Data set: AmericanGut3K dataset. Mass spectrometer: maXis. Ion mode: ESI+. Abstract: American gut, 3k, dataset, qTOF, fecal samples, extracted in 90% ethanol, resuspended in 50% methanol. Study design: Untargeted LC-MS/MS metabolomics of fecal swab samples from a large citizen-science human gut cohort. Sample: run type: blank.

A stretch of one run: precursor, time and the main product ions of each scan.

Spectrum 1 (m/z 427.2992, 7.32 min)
m/z 109.1022 : 5 | 221.2221 : 6 | 269.0005 : 5 | 328.3097 : 6 | 351.2319 : 4 | 381.2948 : 7 | 390.9961 : 8 | 424.3958 : 4 | 424.4627 : 6 | 425.2959 : 5 | 427.3034 : 100

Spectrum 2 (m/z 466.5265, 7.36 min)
m/z 80.9480 : 54 | 89.0571 : 69 | 146.9386 : 82 | 165.0684 : 100 | 239.1464 : 62 | 242.2803 : 46 | 283.1746 : 51 | 291.0807 : 46 | 301.0606 : 72 | 334.3886 : 51 | 350.8166 : 46 | 430.9572 : 59

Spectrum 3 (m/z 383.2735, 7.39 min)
m/z 97.1001 : 5 | 116.9981 : 5 | 120.0868 : 6 | 196.8659 : 6 | 248.1452 : 5 | 253.2220 : 6 | 255.2045 : 6 | 324.2462 : 5 | 338.3414 : 5 | 342.8113 : 5 | 365.3058 : 4 | 381.3299 : 6 | 383.2763 : 100

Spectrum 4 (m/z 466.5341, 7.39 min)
m/z 80.9407 : 8 | 81.0623 : 6 | 89.0625 : 6 | 115.0741 : 5 | 133.0842 : 5 | 157.1194 : 6 | 192.9459 : 6 | 240.1523 : 5 | 242.2865 : 6 | 281.0473 : 4 | 296.9702 : 5 | 301.7592 : 7 | 328.8115 : 7 | 422.3485 : 4 | 434.4265 : 6 | 466.5390 : 100

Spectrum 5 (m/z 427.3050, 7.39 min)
m/z 133.0501 : 6 | 303.2747 : 4 | 307.1586 : 6 | 324.3179 : 5 | 387.0587 : 4 | 425.2734 : 4 | 427.3035 : 100

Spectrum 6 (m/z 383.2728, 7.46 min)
m/z 97.0685 : 100 | 117.0897 : 81 | 308.2356 : 81

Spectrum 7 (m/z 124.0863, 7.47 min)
m/z 123.0799 : 6 | 124.0386 : 25 | 124.0857 : 100

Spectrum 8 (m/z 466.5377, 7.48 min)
m/z 129.0744 : 5 | 164.9338 : 3 | 165.9294 : 4 | 191.9050 : 4 | 221.1333 : 4 | 407.2785 : 5 | 411.1611 : 6 | 421.3487 : 4 | 422.3625 : 3 | 463.0055 : 3 | 464.9529 : 3 | 466.5360 : 100

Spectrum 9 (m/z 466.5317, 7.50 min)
m/z 80.9434 : 5 | 83.0202 : 5 | 131.0342 : 5 | 141.1298 : 6 | 147.1136 : 5 | 217.1458 : 5 | 233.0800 : 4 | 255.1424 : 4 | 269.2089 : 5 | 299.0901 : 6 | 388.7599 : 4 | 422.3511 : 6 | 433.3001 : 4 | 439.7823 : 8 | 464.3456 : 6 | 466.5331 : 100

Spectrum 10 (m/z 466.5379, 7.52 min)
m/z 120.9692 : 5 | 137.1249 : 6 | 164.1534 : 5 | 190.9938 : 5 | 267.0530 : 4 | 268.1401 : 7 | 277.1314 : 5 | 295.1458 : 6 | 313.2059 : 4 | 323.9683 : 4 | 405.7616 : 4 | 466.5359 : 100

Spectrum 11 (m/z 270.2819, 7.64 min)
m/z 81.0656 : 4 | 92.0502 : 7 | 153.9356 : 6 | 158.1543 : 9 | 270.2809 : 100

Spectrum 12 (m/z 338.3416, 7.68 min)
m/z 83.0852 : 9 | 83.9224 : 9 | 86.0602 : 9 | 97.1008 : 10 | 100.0752 : 6 | 110.1016 : 6 | 137.1330 : 8 | 139.1446 : 9 | 163.1467 : 6 | 171.1393 : 10 | 185.1917 : 5 | 198.1731 : 7 | 199.1876 : 8 | 243.0325 : 8 | 251.2364 : 10 | 282.2754 : 7 | 290.8782 : 5 | 292.2565 : 6 | 317.1446 : 6 | 321.3208 : 4 | 322.2820 : 8 | 338.3442 : 100

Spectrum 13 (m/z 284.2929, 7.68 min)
m/z 97.0991 : 69 | 102.0915 : 82 | 213.8958 : 44 | 218.8698 : 44 | 241.8521 : 100 | 259.9001 : 90 | 279.9063 : 54

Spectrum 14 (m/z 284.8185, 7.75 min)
m/z 102.0896 : 100 | 123.1171 : 69 | 175.0188 : 64 | 241.2734 : 62 | 241.8926 : 72 | 247.2450 : 49 | 259.8868 : 62 | 284.8163 : 54

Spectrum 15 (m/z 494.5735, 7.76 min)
m/z 95.0861 : 100 | 124.0419 : 63 | 203.1341 : 66 | 332.8424 : 53 | 411.8412 : 58 | 417.2331 : 53 | 419.1215 : 84 | 478.8581 : 42 | 491.3008 : 66 | 492.5375 : 42

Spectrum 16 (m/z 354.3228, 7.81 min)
m/z 75.0267 : 13 | 99.0608 : 21 | 102.0397 : 5 | 112.1146 : 6 | 113.0792 : 7 | 121.0713 : 7 | 129.0710 : 8 | 130.0772 : 6 | 131.0892 : 5 | 147.0837 : 11 | 148.0867 : 7 | 153.1038 : 7 | 178.0503 : 4 | 230.1400 : 6 | 241.1914 : 4 | 251.2719 : 5 | 275.2143 : 4 | 280.2263 : 5 | 310.2680 : 5 | 313.2927 : 28 | 314.2968 : 7 | 315.3242 : 10 | 328.2781 : 6 | 331.3017 : 100 | 332.3062 : 14 | 335.2870 : 5 | 352.3504 : 6 | 354.3212 : 47

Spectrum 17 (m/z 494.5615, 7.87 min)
m/z 221.0964 : 3 | 229.0469 : 3 | 265.8495 : 4 | 268.1722 : 3 | 323.0407 : 4 | 433.7824 : 3 | 437.2052 : 3 | 492.5460 : 6 | 494.5662 : 100

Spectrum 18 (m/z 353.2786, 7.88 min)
m/z 83.0498 : 4 | 85.1004 : 4 | 95.0163 : 5 | 97.0476 : 5 | 99.0638 : 4 | 117.0712 : 10 | 127.1115 : 5 | 129.0748 : 14 | 131.0883 : 20 | 147.0816 : 5 | 150.0627 : 6 | 206.1648 : 4 | 228.8713 : 6 | 295.2762 : 5 | 310.3160 : 16 | 313.2889 : 25 | 331.2636 : 7 | 331.3024 : 100 | 332.3044 : 9 | 350.3154 : 5

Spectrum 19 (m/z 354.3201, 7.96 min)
m/z 75.0255 : 7 | 89.0427 : 6 | 97.0480 : 8 | 99.0647 : 8 | 101.0433 : 8 | 115.0567 : 5 | 129.0716 : 6 | 129.1082 : 6 | 131.0890 : 7 | 149.1341 : 10 | 165.0943 : 6 | 165.1633 : 5 | 174.0222 : 6 | 267.9390 : 5 | 289.2482 : 5 | 296.2753 : 6 | 311.3236 : 6 | 313.2896 : 28 | 314.2968 : 10 | 316.8717 : 9 | 331.3047 : 100 | 331.8168 : 10 | 332.3127 : 17 | 349.3207 : 6 | 350.3048 : 5 | 354.3176 : 34

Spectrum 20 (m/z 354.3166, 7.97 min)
m/z 77.0061 : 19 | 83.0841 : 10 | 96.0173 : 7 | 99.0583 : 10 | 113.0784 : 15 | 121.0652 : 7 | 125.1311 : 8 | 131.0907 : 6 | 139.1499 : 9 | 141.1113 : 8 | 295.2813 : 9 | 303.2680 : 8 | 313.2922 : 29 | 314.1505 : 4 | 314.2893 : 5 | 321.1167 : 6 | 331.2592 : 5 | 331.3044 : 100 | 332.3101 : 20 | 333.2985 : 5 | 336.3107 : 7 | 349.3268 : 7 | 354.3182 : 65

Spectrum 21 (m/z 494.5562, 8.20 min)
m/z 270.3192 : 50 | 284.8144 : 34 | 341.2646 : 48 | 489.2687 : 38 | 492.5538 : 56 | 492.9726 : 100

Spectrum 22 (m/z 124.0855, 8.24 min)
m/z 83.0593 : 11 | 124.0859 : 100

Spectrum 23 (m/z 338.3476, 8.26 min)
m/z 83.0824 : 26 | 95.0817 : 32 | 97.1032 : 52 | 100.0758 : 32 | 109.0987 : 100 | 111.1127 : 30 | 114.0912 : 53 | 125.0862 : 30 | 155.0493 : 45 | 195.1734 : 32 | 247.0880 : 37 | 254.2438 : 38 | 279.2267 : 25 | 295.1814 : 30 | 303.2990 : 58 | 304.3190 : 56 | 321.2283 : 45 | 321.2636 : 29 | 321.3148 : 75 | 322.3108 : 25

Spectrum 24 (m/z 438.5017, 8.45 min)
m/z 98.9828 : 20 | 107.0861 : 5 | 139.1097 : 4 | 156.1394 : 8 | 214.0004 : 8 | 239.1355 : 7 | 244.2828 : 7 | 261.1614 : 7 | 351.3172 : 6 | 397.1141 : 6 | 423.0667 : 5 | 438.5048 : 100

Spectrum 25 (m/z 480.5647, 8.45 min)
m/z 87.0421 : 67 | 113.0988 : 81 | 148.1208 : 72 | 154.9993 : 78 | 217.9910 : 61 | 276.8678 : 53 | 283.1860 : 100 | 315.8213 : 44 | 400.7138 : 47 | 443.5054 : 44 | 464.1430 : 72 | 477.2436 : 47 | 478.4179 : 61

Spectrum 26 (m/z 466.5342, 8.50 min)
m/z 81.0687 : 1 | 130.1313 : 1 | 179.9819 : 2 | 191.1324 : 1 | 212.2362 : 1 | 219.1845 : 1 | 239.1509 : 1 | 300.0536 : 1 | 303.0586 : 1 | 326.3244 : 1 | 327.8081 : 1 | 384.7574 : 1 | 393.2299 : 2 | 393.8876 : 1 | 447.2931 : 1 | 462.8792 : 1 | 463.2903 : 1 | 463.8795 : 1 | 464.5071 : 1 | 464.8452 : 1 | 466.5374 : 100

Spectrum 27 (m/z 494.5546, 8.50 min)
m/z 85.1021 : 62 | 133.0852 : 100 | 176.1537 : 65 | 213.0390 : 49 | 225.8626 : 68 | 226.1795 : 70 | 260.1631 : 70 | 270.3226 : 59 | 278.8909 : 68 | 328.2001 : 49 | 350.2776 : 70 | 373.1941 : 73 | 383.7979 : 46 | 436.1219 : 46 | 491.2972 : 46 | 492.3952 : 62 | 492.5439 : 59

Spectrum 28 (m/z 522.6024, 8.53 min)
m/z 87.0383 : 4 | 95.0826 : 4 | 188.9121 : 3 | 190.9066 : 4 | 219.9567 : 3 | 250.8605 : 3 | 270.3150 : 3 | 271.1247 : 4 | 272.1826 : 3 | 277.2289 : 4 | 291.8288 : 3 | 338.9549 : 2 | 349.1252 : 2 | 355.2474 : 3 | 364.1833 : 4 | 382.7536 : 3 | 387.2198 : 3 | 465.2449 : 2 | 478.7416 : 3 | 478.8135 : 5 | 480.1117 : 2 | 485.4305 : 3 | 505.3337 : 3 | 511.9096 : 2 | 517.6829 : 3 | 520.5847 : 9 | 522.6002 : 100

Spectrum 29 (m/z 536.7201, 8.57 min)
m/z 87.0417 : 6 | 117.0920 : 9 | 120.9817 : 6 | 151.1110 : 7 | 207.0303 : 12 | 212.9648 : 7 | 215.1446 : 8 | 233.1752 : 6 | 240.8752 : 6 | 257.2695 : 7 | 271.2646 : 8 | 277.2239 : 10 | 281.0973 : 8 | 281.2901 : 16 | 282.2803 : 100 | 283.2834 : 12 | 288.2678 : 6 | 291.2074 : 13 | 300.3036 : 8 | 311.8919 : 7 | 316.1575 : 6 | 355.0866 : 7 | 359.0339 : 6 | 373.0927 : 11 | 389.2362 : 7 | 433.2378 : 7 | 521.4677 : 7 | 533.3212 : 6

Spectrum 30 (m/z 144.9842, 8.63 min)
m/z 121.9654 : 100 | 131.9611 : 21 | 132.9688 : 4 | 133.9590 : 5 | 144.9812 : 30

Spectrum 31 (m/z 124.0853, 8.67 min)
m/z 83.0590 : 8 | 124.0874 : 100

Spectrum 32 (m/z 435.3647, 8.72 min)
m/z 98.9831 : 100 | 133.1027 : 8 | 164.9837 : 7 | 178.9985 : 12 | 180.9776 : 7 | 194.9985 : 5 | 195.9973 : 5 | 197.0078 : 8 | 228.9904 : 4 | 267.1684 : 6 | 268.0855 : 8 | 274.8966 : 5 | 280.1501 : 5 | 311.2942 : 4 | 432.3650 : 13 | 433.2900 : 16 | 433.3795 : 8

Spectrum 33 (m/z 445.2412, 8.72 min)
m/z 179.1077 : 8 | 205.1026 : 6 | 207.0398 : 4 | 225.0448 : 12 | 259.0729 : 7 | 265.1834 : 6 | 279.2158 : 5 | 280.0664 : 8 | 286.8084 : 5 | 359.0292 : 7 | 360.0397 : 13 | 370.1172 : 6 | 399.2240 : 13 | 406.9866 : 5 | 413.2843 : 6 | 415.0752 : 4 | 427.3572 : 12 | 443.1978 : 6 | 443.2486 : 6 | 443.2966 : 19 | 443.3275 : 28 | 445.2359 : 100

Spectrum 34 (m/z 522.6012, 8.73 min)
m/z 81.0709 : 5 | 117.0871 : 6 | 118.0924 : 7 | 157.1014 : 5 | 157.1193 : 12 | 184.8849 : 6 | 190.8937 : 24 | 199.0549 : 5 | 280.8401 : 6 | 284.9824 : 9 | 294.1782 : 5 | 341.0087 : 6 | 408.3668 : 6 | 498.4154 : 6 | 507.4103 : 4 | 519.3685 : 6 | 520.3430 : 5 | 520.5742 : 10 | 522.5983 : 100

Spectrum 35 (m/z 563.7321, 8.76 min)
m/z 81.0290 : 10 | 117.0927 : 28 | 119.9995 : 18 | 175.1334 : 16 | 176.1415 : 20 | 192.9017 : 10 | 215.1487 : 12 | 216.1411 : 12 | 238.9604 : 10 | 255.1527 : 10 | 263.8361 : 8 | 280.1446 : 13 | 281.0277 : 10 | 281.2920 : 17 | 282.2838 : 56 | 299.3041 : 32 | 310.3155 : 54 | 311.3122 : 8 | 327.3380 : 9 | 328.3478 : 9 | 429.6871 : 12 | 450.2197 : 14 | 469.3151 : 9 | 516.3306 : 19 | 547.5620 : 9 | 560.3422 : 20 | 560.3974 : 14 | 561.3260 : 100

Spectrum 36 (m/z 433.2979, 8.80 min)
m/z 85.1000 : 7 | 98.9828 : 88 | 140.0116 : 5 | 165.9931 : 5 | 167.0653 : 7 | 175.0614 : 6 | 176.9826 : 6 | 179.0048 : 27 | 181.9803 : 5 | 183.0722 : 8 | 194.9972 : 19 | 195.9890 : 6 | 197.0142 : 16 | 199.0075 : 11 | 210.9871 : 7 | 213.0025 : 6 | 229.0020 : 9 | 267.0845 : 20 | 268.0921 : 6 | 280.8439 : 4 | 283.0840 : 7 | 284.0817 : 5 | 330.9471 : 9 | 344.1241 : 4 | 377.1794 : 6 | 431.2566 : 13 | 431.3349 : 7 | 433.2946 : 100

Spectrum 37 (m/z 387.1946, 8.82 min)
m/z 95.0818 : 9 | 111.1147 : 8 | 223.0640 : 7 | 338.3484 : 12 | 339.3354 : 14 | 341.1949 : 6 | 385.1692 : 8 | 385.2565 : 42 | 385.2867 : 19 | 385.3481 : 7 | 387.2004 : 100

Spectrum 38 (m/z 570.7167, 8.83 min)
m/z 117.0886 : 7 | 123.0786 : 4 | 175.1311 : 7 | 186.1231 : 5 | 200.1203 : 15 | 203.1249 : 5 | 235.8267 : 6 | 237.0973 : 6 | 266.2851 : 5 | 287.1051 : 6 | 302.2052 : 8 | 306.1333 : 5 | 335.2634 : 6 | 353.2581 : 8 | 360.2526 : 6 | 435.0338 : 6 | 455.1502 : 6 | 469.3114 : 5 | 488.3478 : 7 | 515.1766 : 7 | 523.0424 : 7 | 525.8467 : 5 | 552.5042 : 6 | 567.3475 : 6 | 568.3636 : 8 | 568.4826 : 8 | 568.5615 : 5 | 570.7207 : 100

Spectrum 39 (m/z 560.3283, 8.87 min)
m/z 81.0326 : 67 | 87.0425 : 63 | 90.9794 : 39 | 101.0959 : 28 | 117.0933 : 100 | 176.1338 : 28 | 186.1250 : 63 | 190.8990 : 36 | 191.1344 : 37 | 195.0474 : 37 | 206.1366 : 61 | 215.1432 : 75 | 221.1564 : 36 | 223.0954 : 27 | 261.1669 : 27 | 273.1875 : 26 | 289.2046 : 48 | 310.3186 : 63 | 331.8776 : 30 | 334.0900 : 39 | 373.0851 : 26 | 390.2535 : 34 | 495.8309 : 49 | 496.8133 : 37 | 515.3050 : 44 | 516.3262 : 38 | 543.4542 : 25 | 558.5760 : 37

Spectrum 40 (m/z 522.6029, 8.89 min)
m/z 146.9071 : 4 | 190.9039 : 7 | 215.1637 : 2 | 231.1766 : 2 | 268.2684 : 3 | 278.8138 : 3 | 290.8181 : 2 | 314.7961 : 2 | 327.1989 : 3 | 514.5911 : 2 | 519.3292 : 2 | 519.3641 : 3 | 520.5764 : 7 | 522.5975 : 100

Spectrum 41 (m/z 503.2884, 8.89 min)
m/z 99.0762 : 7 | 107.9660 : 9 | 110.0699 : 11 | 140.0448 : 6 | 147.1094 : 7 | 161.1363 : 8 | 162.9052 : 7 | 178.0639 : 6 | 190.8981 : 7 | 240.8840 : 6 | 282.2798 : 8 | 289.1132 : 10 | 301.1585 : 7 | 389.2272 : 6 | 399.2357 : 7 | 458.2846 : 5 | 458.3113 : 6 | 477.8239 : 9 | 494.0068 : 6 | 500.3346 : 6 | 501.3233 : 14 | 501.4119 : 8 | 503.2832 : 100

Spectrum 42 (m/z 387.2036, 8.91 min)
m/z 135.0795 : 9 | 175.1154 : 7 | 209.0152 : 8 | 269.0941 : 12 | 299.0578 : 12 | 339.3491 : 9 | 341.1886 : 9 | 342.1973 : 8 | 380.8385 : 8 | 383.3899 : 9 | 385.0691 : 8 | 385.1987 : 8 | 385.2624 : 46 | 385.3361 : 6 | 387.2006 : 100

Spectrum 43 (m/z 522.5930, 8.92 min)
m/z 158.1104 : 2 | 190.9027 : 8 | 268.3005 : 2 | 268.7821 : 3 | 270.3111 : 2 | 308.8375 : 2 | 309.9931 : 2 | 311.1201 : 2 | 311.8004 : 2 | 353.2473 : 3 | 403.3641 : 2 | 495.7626 : 4 | 508.2682 : 2 | 518.2002 : 2 | 519.3298 : 2 | 520.5914 : 13 | 522.5987 : 100

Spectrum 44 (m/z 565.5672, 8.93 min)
m/z 87.0452 : 6 | 117.0904 : 18 | 175.1389 : 17 | 204.1542 : 6 | 247.8299 : 7 | 262.2153 : 9 | 281.2957 : 14 | 282.2809 : 76 | 283.2793 : 17 | 287.2403 : 5 | 299.3056 : 19 | 302.3010 : 7 | 309.3283 : 23 | 310.3064 : 43 | 311.3107 : 8 | 327.3018 : 8 | 327.3381 : 23 | 328.3271 : 6 | 328.3509 : 7 | 337.2653 : 6 | 438.3657 : 5 | 447.2994 : 6 | 523.3303 : 5 | 548.5443 : 7 | 562.3260 : 7 | 563.3378 : 9 | 563.3820 : 22 | 565.5698 : 100

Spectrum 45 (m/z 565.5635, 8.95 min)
m/z 87.0468 : 4 | 99.0767 : 7 | 108.0832 : 3 | 117.0909 : 15 | 118.0899 : 4 | 146.1086 : 4 | 157.1224 : 13 | 158.9881 : 4 | 175.1321 : 16 | 204.1523 : 5 | 233.1677 : 11 | 281.2978 : 13 | 282.2797 : 41 | 283.2797 : 13 | 284.2779 : 4 | 293.2358 : 5 | 299.2984 : 4 | 309.1069 : 4 | 310.3105 : 50 | 311.3129 : 17 | 312.3167 : 6 | 327.3402 : 17 | 456.4430 : 5 | 562.3281 : 8 | 562.3964 : 6 | 563.3301 : 5 | 563.3779 : 8 | 565.5714 : 100

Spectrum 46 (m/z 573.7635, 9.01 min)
m/z 81.0307 : 22 | 87.0484 : 8 | 115.0720 : 12 | 117.0907 : 100 | 118.0985 : 8 | 134.0902 : 8 | 137.1099 : 8 | 157.1204 : 8 | 173.1209 : 11 | 174.9897 : 10 | 175.1306 : 31 | 176.1383 : 7 | 186.1220 : 18 | 204.1634 : 14 | 215.1444 : 26 | 239.9896 : 9 | 244.1697 : 32 | 249.9922 : 10 | 256.9768 : 9 | 262.1989 : 16 | 273.1884 : 8 | 321.2429 : 8 | 430.2818 : 9 | 441.4258 : 8 | 447.2830 : 7 | 487.3231 : 7 | 571.0610 : 11 | 571.3745 : 11

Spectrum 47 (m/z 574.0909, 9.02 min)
m/z 87.0430 : 10 | 101.0970 : 30 | 108.0916 : 13 | 115.0777 : 17 | 117.0906 : 100 | 157.1049 : 18 | 160.1422 : 8 | 175.1335 : 42 | 195.1508 : 10 | 204.1495 : 11 | 215.1391 : 12 | 221.1586 : 10 | 233.1718 : 11 | 237.0591 : 8 | 242.1837 : 11 | 261.7108 : 12 | 262.2001 : 10 | 271.7027 : 9 | 291.1794 : 10 | 291.2200 : 15 | 295.2775 : 12 | 349.2508 : 12 | 429.3046 : 10 | 447.2955 : 12 | 505.3351 : 14 | 558.4639 : 9 | 570.7258 : 14 | 571.4150 : 9

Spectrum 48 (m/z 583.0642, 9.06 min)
m/z 80.9482 : 35 | 81.0317 : 93 | 87.0455 : 40 | 97.1007 : 28 | 113.1342 : 26 | 115.0740 : 46 | 117.0944 : 58 | 175.1344 : 28 | 186.1184 : 58 | 214.1371 : 27 | 215.1437 : 42 | 233.1759 : 53 | 244.1661 : 28 | 248.1636 : 55 | 248.8555 : 26 | 273.1474 : 28 | 281.2787 : 25 | 282.2747 : 100 | 287.1892 : 28 | 325.2895 : 32 | 331.0540 : 28 | 371.2329 : 32 | 389.2509 : 38 | 468.3176 : 32 | 531.2472 : 26 | 544.3582 : 26 | 580.5498 : 100 | 581.4045 : 28

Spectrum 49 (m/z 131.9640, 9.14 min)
m/z 86.0962 : 14 | 87.0927 : 7 | 121.9663 : 100 | 123.9619 : 16

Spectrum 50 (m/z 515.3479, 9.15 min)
m/z 87.0434 : 7 | 133.0813 : 8 | 172.1087 : 8 | 173.0797 : 6 | 181.9586 : 15 | 190.8985 : 7 | 207.2076 : 10 | 216.9239 : 8 | 221.0818 : 6 | 221.8942 : 8 | 256.2589 : 7 | 280.9484 : 7 | 287.2349 : 9 | 288.8346 : 8 | 290.8250 : 9 | 345.1596 : 7 | 369.2128 : 7 | 371.1620 : 6 | 444.4149 : 6 | 470.3045 : 7 | 479.9124 : 8 | 495.4483 : 6 | 512.4432 : 6 | 513.3912 : 7 | 513.4412 : 7 | 513.5115 : 7 | 513.8259 : 8 | 515.3539 : 100

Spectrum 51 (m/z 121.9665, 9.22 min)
m/z 121.0379 : 4 | 121.9652 : 100 | 122.0722 : 4 | 122.0961 : 11
